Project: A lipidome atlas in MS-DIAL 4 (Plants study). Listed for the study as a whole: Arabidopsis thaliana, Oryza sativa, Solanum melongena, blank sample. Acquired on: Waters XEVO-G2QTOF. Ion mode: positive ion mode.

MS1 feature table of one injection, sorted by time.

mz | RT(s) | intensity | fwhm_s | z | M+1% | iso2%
748.6572 | 306 | 1.1e3 | 6 | - | - | -
827.6051 | 306 | 7.7e2 | 8 | - | - | -
624.5546 | 308 | 2.3e3 | 6 | - | - | -
551.4220 | 308 | 2.0e3 | 8 | - | - | -
679.6157 | 308 | 1.4e3 | 10 | - | - | -
727.6182 | 308 | 7.8e2 | 7 | - | - | -
685.5682 | 308 | 6.6e2 | 9 | - | - | -
595.5193 | 308 | 6.1e2 | 8 | - | - | -
716.5170 | 308 | 3.8e2 | 11 | - | - | -
697.6287 | 310 | 1.3e3 | 9 | - | - | -
732.6661 | 310 | 1.3e3 | 7 | - | - | -
927.5359 | 310 | 1.3e3 | 12 | - | - | -
761.5912 | 310 | 7.4e2 | 7 | - | - | -
800.6444 | 311 | 2.2e3 | 12 | - | - | -
619.5320 | 311 | 1.5e3 | 9 | - | - | -
841.6603 | 311 | 9.4e2 | 11 | - | - | -
129.1041 | 311 | 8.6e2 | 42 | - | - | -
199.1674 | 311 | 6.7e2 | 9 | - | - | -
805.6508 | 313 | 2.4e3 | 9 | - | - | -
562.5159 | 313 | 2.2e3 | 7 | - | - | -
800.5856 | 313 | 6.8e2 | 25 | - | - | -
953.5986 | 315 | 2.6e3 | 10 | - | - | -
865.5283 | 315 | 7.9e2 | 8 | - | - | -
893.7771 | 316 | 2.4e3 | 6 | - | - | -
897.6714 | 316 | 5.0e2 | 12 | - | - | -
952.5967 | 318 | 2.3e3 | 16 | - | - | -
1573.1580 | 318 | 1.9e3 | 6 | - | - | -
981.5242 | 318 | 1.3e3 | 6 | - | - | -
1018.7567 | 318 | 7.4e2 | 9 | - | - | -
1513.0641 | 318 | 4.6e2 | 10 | - | - | -
917.5171 | 318 | 4.0e2 | 14 | - | - | -
824.6133 | 319 | 1.6e3 | 10 | - | - | -
782.5847 | 319 | 5.8e2 | 10 | - | - | -
1022.7346 | 321 | 2.2e3 | 10 | - | - | -
683.6389 | 321 | 1.9e3 | 11 | - | - | -
838.6596 | 321 | 9.1e2 | 13 | - | - | -
955.5916 | 321 | 9.0e2 | 19 | - | - | -
121.1235 | 321 | 5.8e2 | 38 | - | - | -
866.6537 | 324 | 1.2e3 | 14 | 1 | 76 | -
568.4193 | 324 | 1.1e3 | 15 | - | - | -
